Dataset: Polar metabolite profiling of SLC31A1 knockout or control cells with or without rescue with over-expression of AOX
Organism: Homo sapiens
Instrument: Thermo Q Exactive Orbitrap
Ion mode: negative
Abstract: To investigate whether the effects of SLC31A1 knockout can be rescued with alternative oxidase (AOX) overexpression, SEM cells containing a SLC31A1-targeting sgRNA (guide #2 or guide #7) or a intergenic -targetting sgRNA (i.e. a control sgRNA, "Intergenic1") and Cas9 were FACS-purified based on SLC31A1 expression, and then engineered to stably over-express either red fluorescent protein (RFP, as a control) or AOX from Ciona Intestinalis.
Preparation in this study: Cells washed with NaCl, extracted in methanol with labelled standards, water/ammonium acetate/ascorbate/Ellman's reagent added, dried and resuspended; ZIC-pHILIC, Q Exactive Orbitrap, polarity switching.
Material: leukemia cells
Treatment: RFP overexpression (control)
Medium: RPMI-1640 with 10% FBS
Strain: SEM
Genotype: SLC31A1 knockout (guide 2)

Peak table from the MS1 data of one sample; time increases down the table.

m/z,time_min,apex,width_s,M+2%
124.987,6.65,1.6e5,9,-
138.022,6.65,1.5e5,6,-
395.187,6.67,3.9e5,6,-
394.760,6.67,9.7e5,4,-
759.975,6.67,5.2e5,24,-
395.049,6.67,4.3e5,7,-
106.996,6.70,3.4e5,6,-
814.922,6.70,3.1e5,18,-
156.996,6.70,2.6e5,18,-
143.108,6.70,2.2e5,73,-
378.970,6.70,2.1e5,9,-
258.091,6.70,2.0e5,7,-
198.986,6.70,1.6e5,6,-
394.880,6.72,4.8e5,6,-
306.956,6.72,2.1e5,7,-
396.909,6.72,2.1e5,6,-
174.013,6.72,4.5e5,49,-
306.967,6.72,4.3e5,10,-
244.007,6.72,1.8e5,4,-
257.868,6.72,1.6e5,4,-
625.953,6.72,1.3e5,9,-
217.987,6.75,1.5e5,13,-
288.917,6.77,1.4e5,15,-
153.992,6.77,5.5e5,13,-
584.977,6.77,4.5e5,22,-
154.996,6.77,4.3e5,7,-
286.920,6.77,2.9e5,64,-
200.998,6.77,2.3e5,7,-
399.960,6.77,2.2e5,9,-
291.036,6.77,2.1e5,9,-
153.947,6.77,1.5e5,13,-
270.042,6.77,1.4e5,19,-
301.057,6.77,1.4e5,10,-
121.030,6.80,7.1e5,91,-
201.026,6.80,5.0e5,21,-
106.996,6.80,3.3e5,7,-
248.973,6.80,3.1e5,7,-
258.062,6.80,2.2e5,21,-
111.020,6.80,1.5e5,10,-
760.969,6.82,6.4e5,9,-
152.083,6.82,4.6e5,19,-
291.053,6.82,3.8e5,4,-
123.009,6.82,2.6e5,57,-
291.008,6.82,2.4e5,7,-
247.027,6.82,2.3e5,6,-
378.989,6.82,2.2e5,12,-
271.057,6.82,1.7e5,9,-
161.036,6.82,1.7e5,30,-
246.067,6.82,1.7e5,4,-
657.037,6.82,1.6e5,4,-
115.040,6.82,1.5e5,30,-
201.982,6.82,1.4e5,9,-
100.040,6.82,1.2e5,7,-
667.031,6.82,1.1e5,6,-
333.047,6.84,1.0e6,18,-
247.063,6.84,9.8e5,4,-
395.189,6.84,3.5e5,6,-
439.046,6.84,2.5e5,6,-
417.069,6.84,2.3e5,6,-
556.982,6.84,1.9e5,3,-
689.029,6.84,1.9e5,6,-
289.037,6.84,1.6e5,14,-
307.015,6.84,1.4e5,6,-
313.056,6.84,1.3e5,16,-
203.037,6.85,1.4e6,6,-
335.063,6.85,1.3e6,19,-
321.001,6.85,1.2e6,18,-
151.051,6.85,8.2e5,19,-
120.999,6.85,8.0e5,21,-
141.019,6.85,6.0e5,9,-
159.011,6.85,5.5e5,6,-
189.041,6.85,5.4e5,19,-
123.056,6.85,4.8e5,22,-
122.025,6.85,4.2e5,61,-
256.047,6.85,3.2e5,12,-
126.905,6.85,3.2e5,10,-
169.062,6.85,2.8e5,18,-
150.067,6.85,2.3e5,19,-
235.046,6.85,2.2e5,8,-
669.048,6.85,1.9e5,11,-
137.105,6.85,1.6e5,12,-
452.042,6.85,1.4e5,13,-
273.062,6.85,1.3e5,22,-
154.015,6.87,1.0e6,104,-
161.009,6.87,9.2e5,22,-
165.997,6.87,8.1e5,19,-
163.061,6.87,7.5e5,16,-
124.004,6.87,4.5e5,16,-
116.035,6.87,4.5e5,25,-
318.052,6.87,4.0e5,10,-
304.068,6.87,3.1e5,19,-
377.073,6.87,3.0e5,18,-
594.979,6.87,3.0e5,8,-
274.025,6.87,2.2e5,7,-
431.095,6.87,2.2e5,23,-
518.963,6.87,1.9e5,16,-
122.007,6.87,1.7e5,6,-
385.089,6.87,1.7e5,18,-
280.104,6.87,1.6e5,13,-
288.975,6.87,1.5e5,7,-
334.050,6.87,1.5e5,17,-
129.032,6.87,1.2e5,7,-
286.058,6.87,1.1e5,13,-
365.178,6.89,9.2e4,7,-
122.086,6.90,9.1e5,16,-
207.051,6.90,6.6e5,22,-
135.057,6.90,5.7e5,22,-
109.041,6.90,3.9e5,22,-
72.993,6.90,2.5e5,48,-
133.041,6.90,2.0e5,15,-
113.036,6.90,1.5e5,18,-
154.070,6.90,1.4e5,12,-
157.014,6.90,1.3e5,51,-
77.013,6.90,1.1e5,18,-
315.036,6.91,2.0e5,22,-
319.048,6.92,1.5e6,15,-
390.037,6.92,1.3e6,12,-
289.029,6.92,1.2e6,16,-
275.022,6.92,8.0e5,10,-
152.996,6.92,5.3e5,16,-
363.038,6.92,4.3e5,15,-
71.014,6.92,3.9e5,15,-
593.959,6.92,2.6e5,14,-
555.022,6.92,2.3e5,14,-
379.978,6.92,2.2e5,33,-
203.020,6.92,2.2e5,18,-
245.039,6.92,2.1e5,14,-
250.065,6.92,1.9e5,21,-
302.052,6.92,1.6e5,24,-
359.062,6.92,1.6e5,23,-
362.043,6.92,1.4e5,10,-
137.025,6.92,1.4e5,15,-
292.011,6.92,1.3e5,12,-
386.973,6.92,1.2e5,3,-
406.993,6.92,1.1e5,6,-
523.074,6.92,9.7e4,4,-
377.054,6.92,9.7e4,13,-
361.023,6.94,2.0e5,11,-
234.034,6.94,2.0e5,38,-
116.072,6.94,1.1e6,16,-
273.073,6.94,4.8e5,30,15
103.040,6.94,1.7e5,19,-
118.030,6.94,1.6e5,54,-
485.078,6.94,1.6e5,19,-
203.056,6.94,1.5e5,18,-
139.999,6.94,1.4e5,27,-
353.037,6.94,1.3e5,18,-
157.026,6.94,1.2e5,18,-
151.026,6.94,1.1e5,13,-
419.084,6.94,1.0e5,22,-
288.044,6.94,7.8e4,12,-
608.978,6.94,7.4e4,9,-
275.997,6.96,5.9e5,16,-
319.988,6.96,1.8e5,12,-
116.007,6.97,2.3e5,15,-
200.057,6.97,2.3e5,31,-
140.035,6.97,1.8e5,51,-
294.994,6.97,1.7e5,15,-
322.997,6.97,1.4e5,8,-
148.033,6.97,1.3e5,21,-
251.078,6.97,1.2e5,24,-
170.010,6.97,1.2e5,16,-
182.046,6.97,1.1e5,27,-
227.067,6.97,1.1e5,18,-
112.040,6.97,1.1e5,7,-
147.057,6.97,1.0e5,6,-
173.046,6.97,1.0e5,6,-
91.029,6.97,8.7e4,16,-
305.052,6.99,5.6e5,23,-
111.009,6.99,1.3e6,13,-
231.051,6.99,8.2e5,34,-
275.041,6.99,7.6e5,24,-
287.041,6.99,6.0e5,19,-
319.068,6.99,4.9e5,22,-
241.021,6.99,3.5e5,18,-
150.002,6.99,3.5e5,24,-
169.014,6.99,2.5e5,34,-
278.013,6.99,2.1e5,19,-
274.057,6.99,2.0e5,20,-
131.024,6.99,1.8e5,24,-
307.067,6.99,1.7e5,30,-
298.003,6.99,1.4e5,18,-
181.062,6.99,1.3e5,22,-
495.063,6.99,1.1e5,16,-
423.059,6.99,9.4e4,12,-
365.031,7.01,1.6e5,10,-
465.101,7.01,1.3e5,12,-
112.988,7.02,5.4e5,7,-
322.004,7.02,3.9e5,18,-
201.088,7.02,3.1e5,27,-
275.004,7.02,3.0e5,14,-
335.016,7.02,1.7e5,26,-
73.029,7.02,1.5e5,28,-
139.005,7.02,1.4e5,10,-
114.020,7.02,1.4e5,43,-
185.987,7.02,9.2e4,12,-
557.021,7.02,8.6e4,13,-
129.056,7.02,7.7e4,6,-
380.986,7.04,1.3e6,30,-
255.063,7.04,4.7e5,16,-
249.062,7.04,1.5e6,29,-
85.030,7.04,1.1e6,37,-
265.057,7.04,1.0e6,19,-
130.023,7.04,9.7e5,24,-
230.011,7.04,8.5e5,16,-
460.078,7.04,5.5e5,18,-
215.020,7.04,4.6e5,34,-
351.012,7.04,4.0e5,54,-
167.005,7.04,2.7e5,19,-
493.065,7.04,2.4e5,7,-
389.091,7.04,2.0e5,7,-
228.997,7.04,1.9e5,19,-
197.031,7.04,1.9e5,15,-
405.068,7.04,1.6e5,21,-
122.007,7.04,1.3e5,10,-
303.072,7.04,1.3e5,39,-
433.081,7.04,1.2e5,9,-
123.015,7.04,1.1e5,10,-
276.073,7.04,1.1e5,46,-
225.052,7.04,1.1e5,4,-
272.041,7.04,1.0e5,4,-
423.081,7.04,9.0e4,10,-
277.000,7.04,8.9e4,7,-
535.110,7.04,8.9e4,9,-
477.070,7.04,7.8e4,12,-
465.070,7.04,7.7e4,10,-
274.481,7.04,7.5e4,6,-
371.063,7.04,7.2e4,24,-
349.078,7.06,1.9e5,23,-
141.019,7.07,8.1e5,40,-
217.036,7.07,7.3e5,30,-
120.070,7.07,6.4e5,16,-
71.014,7.07,4.7e5,12,-
193.036,7.07,3.4e5,43,-
397.042,7.07,3.3e5,12,-
83.014,7.07,3.1e5,67,-
159.030,7.07,2.9e5,22,-
289.056,7.07,2.6e5,20,-
271.046,7.07,2.0e5,19,-
154.004,7.07,1.8e5,9,-
343.068,7.07,1.8e5,19,-
183.988,7.07,1.7e5,37,-
152.036,7.07,1.5e5,34,-
237.125,7.07,1.5e5,40,-
213.041,7.07,1.5e5,34,-
431.065,7.07,1.3e5,7,-
201.982,7.07,1.3e5,10,-
329.052,7.07,1.2e5,11,-
160.025,7.07,1.2e5,7,-
306.055,7.07,1.0e5,15,-
212.003,7.07,8.6e4,12,-
270.102,7.07,8.5e4,10,-
227.020,7.07,7.2e4,6,-
242.029,7.09,3.4e5,24,-
87.009,7.09,8.4e5,31,-
113.024,7.09,5.8e5,36,-
151.061,7.09,4.3e5,15,-
183.030,7.09,3.1e5,45,-
125.024,7.09,2.8e5,55,-
126.020,7.09,2.0e5,27,-
237.062,7.09,1.9e5,19,-
199.171,7.09,1.1e5,6,-
171.103,7.09,9.2e4,6,-
248.078,7.11,2.4e5,58,-
243.051,7.12,8.5e5,36,-
189.021,7.12,4.1e5,16,-
157.124,7.12,2.8e5,58,-
365.037,7.12,2.8e5,46,-
143.035,7.12,2.6e5,36,-
214.036,7.12,2.3e5,21,-
381.990,7.12,1.9e5,33,-
393.068,7.12,1.3e5,39,-
563.108,7.12,1.3e5,22,-
197.996,7.12,1.3e5,7,-
127.999,7.12,1.1e5,15,-
158.046,7.12,9.8e4,13,-
475.070,7.12,9.5e4,9,-
573.092,7.12,9.4e4,30,-
122.991,7.14,1.5e6,6,-
275.980,7.14,9.0e5,3,-
273.976,7.14,6.8e5,4,-
586.993,7.14,6.6e5,3,-
303.975,7.14,6.1e5,3,-
110.991,7.14,5.1e5,6,-
426.937,7.14,4.8e5,3,-
144.030,7.14,2.5e5,42,-
261.980,7.14,2.5e5,4,-
321.985,7.14,2.2e5,4,-
277.995,7.14,1.9e5,4,-
187.098,7.14,1.7e5,30,-
398.958,7.14,1.6e5,4,-
286.061,7.14,1.1e5,13,-
154.996,7.14,1.0e5,9,-
261.995,7.14,8.6e4,4,-
147.057,7.14,8.3e4,10,-
487.094,7.17,2.4e5,16,-
164.028,7.17,1.2e5,9,-
105.048,7.17,1.2e5,9,-
454.093,7.17,1.1e5,20,-
293.176,7.17,8.7e4,52,-
535.143,7.17,8.4e4,12,-
96.970,7.17,8.1e4,9,-
545.113,7.17,7.5e4,15,-
221.030,7.19,2.0e5,33,-
283.264,7.19,1.8e5,72,-
218.036,7.19,1.1e6,12,-
106.023,7.19,1.1e6,18,-
201.041,7.19,8.7e5,55,-
187.025,7.19,5.4e5,43,-
107.024,7.19,2.9e5,18,-
105.023,7.19,2.6e5,9,-
104.991,7.19,1.4e5,6,-
170.046,7.19,1.3e5,30,-
260.054,7.19,1.2e5,21,-
256.237,7.19,1.1e5,56,-
93.035,7.19,1.0e5,6,-
127.004,7.22,1.0e6,27,-
453.089,7.22,6.4e5,18,-
71.014,7.22,4.1e5,9,-
345.083,7.22,3.6e5,30,-
301.069,7.22,3.1e5,20,-
297.047,7.22,3.0e5,15,-
294.055,7.22,1.9e5,43,-
139.051,7.22,1.7e5,37,-
127.040,7.22,1.7e5,28,-
406.044,7.22,1.6e5,30,-
203.056,7.22,1.1e5,6,-
242.177,7.22,1.0e5,49,-
129.031,7.22,9.7e4,13,-
101.061,7.22,9.1e4,6,-
495.101,7.24,7.5e4,13,-
531.117,7.24,7.2e5,21,9
149.046,7.24,6.8e5,22,-
374.078,7.24,3.8e5,18,-
476.086,7.24,3.0e5,21,-
98.025,7.24,2.4e5,69,-
530.120,7.24,1.9e5,21,-
469.084,7.24,1.6e5,21,-
425.058,7.24,1.4e5,18,-
160.025,7.24,1.2e5,6,-
471.100,7.24,1.2e5,16,-
279.036,7.24,1.2e5,16,-
241.036,7.24,1.1e5,45,-
183.041,7.24,1.0e5,16,-
251.041,7.24,9.9e4,22,-
253.003,7.24,9.3e4,7,-
449.057,7.24,8.9e4,15,-
412.959,7.24,8.2e4,15,-
241.217,7.24,7.5e4,6,-
426.081,7.24,7.3e4,16,-
375.075,7.26,1.4e6,19,-
320.044,7.26,2.1e5,21,-
190.094,7.27,1.4e6,15,-
180.067,7.27,1.4e6,13,-
330.047,7.27,3.2e5,27,-
183.000,7.27,2.7e5,43,-
108.004,7.27,2.4e5,39,-
105.023,7.27,2.3e5,15,-
74.025,7.27,1.8e5,64,-
121.041,7.27,1.6e5,45,-
225.041,7.27,1.5e5,32,-
198.986,7.27,1.3e5,46,-
475.091,7.27,1.1e5,21,-
264.070,7.27,7.7e4,21,-
503.086,7.27,7.3e4,21,-
586.993,7.29,1.5e6,4,-
261.981,7.29,1.4e6,4,-
426.937,7.29,1.2e6,3,-
274.000,7.29,8.7e5,3,-
352.971,7.29,6.7e5,4,-
287.058,7.29,5.6e5,21,-
106.996,7.29,5.5e5,54,-
164.989,7.29,5.3e5,36,-
233.048,7.29,5.2e5,14,-
277.995,7.29,4.3e5,4,-
245.015,7.29,4.3e5,6,-
321.985,7.29,4.2e5,4,-
398.957,7.29,3.7e5,4,-
409.044,7.29,3.4e5,4,-
416.948,7.29,3.1e5,4,-
245.078,7.29,2.9e5,3,-
319.048,7.29,2.5e5,3,-
229.083,7.29,2.5e5,4,-
197.977,7.29,2.2e5,39,-
176.028,7.29,2.1e5,54,-
150.067,7.29,1.9e5,16,-
323.044,7.29,1.9e5,7,-
291.053,7.29,1.8e5,3,-
151.994,7.29,1.6e5,22,-
125.002,7.29,1.6e5,6,-
189.091,7.29,1.3e5,10,-
156.001,7.29,1.3e5,31,-
154.048,7.29,1.3e5,10,-
241.021,7.29,1.1e5,4,-
335.043,7.29,1.1e5,4,-
478.094,7.29,1.0e5,14,-
153.946,7.29,9.7e4,10,-
112.999,7.29,8.8e4,13,-
122.007,7.29,8.5e4,7,-
356.111,7.29,8.3e4,4,-
